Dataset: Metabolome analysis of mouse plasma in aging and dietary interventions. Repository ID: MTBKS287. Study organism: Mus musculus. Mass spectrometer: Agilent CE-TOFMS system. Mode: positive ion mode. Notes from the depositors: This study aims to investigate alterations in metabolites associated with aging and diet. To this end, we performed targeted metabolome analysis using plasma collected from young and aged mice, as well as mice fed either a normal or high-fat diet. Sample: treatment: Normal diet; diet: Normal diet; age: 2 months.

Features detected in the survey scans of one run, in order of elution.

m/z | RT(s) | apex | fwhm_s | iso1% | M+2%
151.090 | 1536 | 4.2e3 | 31 | - | -
66.375 | 1536 | 6.0e3 | 5 | - | -
66.992 | 1538 | 3.3e3 | 8 | - | -
425.213 | 1538 | 6.4e3 | 22 | - | -
65.818 | 1539 | 1.2e4 | 6 | - | -
135.002 | 1540 | 7.2e3 | 16 | - | -
162.991 | 1540 | 5.5e3 | 13 | 19 | -
111.991 | 1540 | 2.5e3 | 28 | - | -
134.997 | 1541 | 5.8e3 | 27 | - | -
107.069 | 1546 | 4.0e3 | 9 | - | -
377.330 | 1546 | 3.2e3 | 133 | - | -
183.211 | 1546 | 2.5e3 | 52 | - | -
66.342 | 1548 | 6.3e3 | 3 | - | -
64.017 | 1548 | 4.1e3 | 22 | - | -
67.351 | 1548 | 2.5e3 | 6 | - | -
457.353 | 1548 | 2.7e3 | 20 | - | -
116.996 | 1549 | 5.7e3 | 5 | - | -
162.995 | 1550 | 3.9e3 | 5 | - | -
67.026 | 1550 | 3.4e3 | 6 | - | -
67.200 | 1551 | 2.9e3 | 5 | - | -
66.554 | 1554 | 5.0e3 | 7 | - | -
116.986 | 1554 | 3.8e3 | 9 | - | -
66.799 | 1555 | 3.8e3 | 5 | - | -
65.968 | 1556 | 9.0e3 | 6 | - | -
66.936 | 1556 | 3.2e3 | 3 | - | -
66.324 | 1557 | 6.8e3 | 7 | - | -
64.016 | 1558 | 4.0e3 | 7 | - | -
66.690 | 1559 | 3.9e3 | 4 | - | -
369.301 | 1560 | 4.4e3 | 107 | - | -
67.342 | 1560 | 2.5e3 | 5 | - | -
134.997 | 1561 | 7.1e3 | 15 | - | -
165.013 | 1561 | 2.5e3 | 49 | - | -
182.038 | 1561 | 2.5e3 | 15 | - | -
65.878 | 1562 | 1.0e4 | 6 | - | -
165.059 | 1562 | 3.9e3 | 29 | - | -
135.002 | 1564 | 5.5e3 | 7 | - | -
425.213 | 1565 | 6.6e3 | 13 | - | -
297.245 | 1566 | 2.7e3 | 21 | - | -
66.160 | 1566 | 1.3e4 | 5 | - | -
66.747 | 1566 | 3.9e3 | 5 | - | -
67.021 | 1566 | 3.1e3 | 5 | - | -
267.228 | 1567 | 2.5e3 | 12 | - | -
66.286 | 1569 | 7.0e3 | 5 | - | -
107.072 | 1570 | 4.2e3 | 35 | - | -
64.018 | 1570 | 4.0e3 | 31 | - | -
66.823 | 1572 | 3.8e3 | 3 | - | -
66.945 | 1572 | 3.3e3 | 3 | - | -
425.220 | 1572 | 6.8e3 | 13 | - | -
135.002 | 1572 | 6.2e3 | 15 | - | -
66.974 | 1573 | 3.1e3 | 5 | - | -
68.023 | 1574 | 4.1e3 | 12 | - | -
67.204 | 1574 | 3.1e3 | 7 | - | -
385.291 | 1574 | 2.7e3 | 70 | - | -
297.239 | 1576 | 2.7e3 | 7 | - | -
425.213 | 1578 | 6.6e3 | 21 | - | -
67.266 | 1579 | 2.8e3 | 7 | - | -
67.323 | 1579 | 2.7e3 | 7 | - | -
83.149 | 1579 | 2.7e3 | 5 | - | -
66.917 | 1582 | 3.3e3 | 4 | - | -
111.991 | 1582 | 2.6e3 | 7 | - | -
67.276 | 1584 | 2.6e3 | 4 | - | -
97.171 | 1585 | 8.7e3 | 41 | - | -
116.986 | 1585 | 4.4e3 | 8 | - | -
297.239 | 1585 | 2.8e3 | 5 | - | -
64.979 | 1585 | 2.6e3 | 7 | - | -
457.353 | 1586 | 2.8e3 | 49 | - | -
68.020 | 1587 | 4.1e3 | 21 | - | -
68.067 | 1587 | 2.7e3 | 7 | - | -
151.090 | 1588 | 4.3e3 | 71 | - | -
68.024 | 1588 | 3.8e3 | 7 | - | -
65.817 | 1588 | 1.2e4 | 7 | - | -
107.072 | 1588 | 3.5e3 | 7 | - | -
87.080 | 1590 | 2.7e3 | 8 | - | -
67.238 | 1592 | 3.0e3 | 5 | - | -
425.220 | 1593 | 6.3e3 | 13 | - | -
135.002 | 1594 | 5.6e3 | 9 | - | -
116.997 | 1594 | 5.6e3 | 8 | - | -
66.813 | 1594 | 3.8e3 | 7 | - | -
66.954 | 1595 | 3.3e3 | 14 | - | -
65.996 | 1596 | 9.2e3 | 9 | - | -
66.229 | 1596 | 8.8e3 | 3 | - | -
66.662 | 1596 | 4.5e3 | 9 | - | -
51.106 | 1596 | 2.6e3 | 59 | - | -
67.304 | 1596 | 2.6e3 | 5 | - | -
67.257 | 1597 | 2.8e3 | 5 | - | -
135.023 | 1599 | 2.6e3 | 7 | - | -
66.277 | 1600 | 7.3e3 | 5 | - | -
134.996 | 1600 | 4.9e3 | 7 | - | -
64.017 | 1600 | 4.2e3 | 50 | - | -
66.728 | 1600 | 4.0e3 | 9 | - | -
66.747 | 1600 | 4.0e3 | 7 | - | -
65.841 | 1602 | 1.1e4 | 4 | - | -
66.418 | 1602 | 5.6e3 | 6 | - | -
116.996 | 1602 | 5.1e3 | 5 | - | -
66.563 | 1603 | 4.9e3 | 6 | - | -
67.285 | 1607 | 2.8e3 | 7 | - | -
457.346 | 1607 | 2.5e3 | 11 | - | -
67.204 | 1608 | 3.2e3 | 6 | - | -
97.171 | 1608 | 8.7e3 | 16 | - | -
116.986 | 1609 | 4.5e3 | 3 | - | -
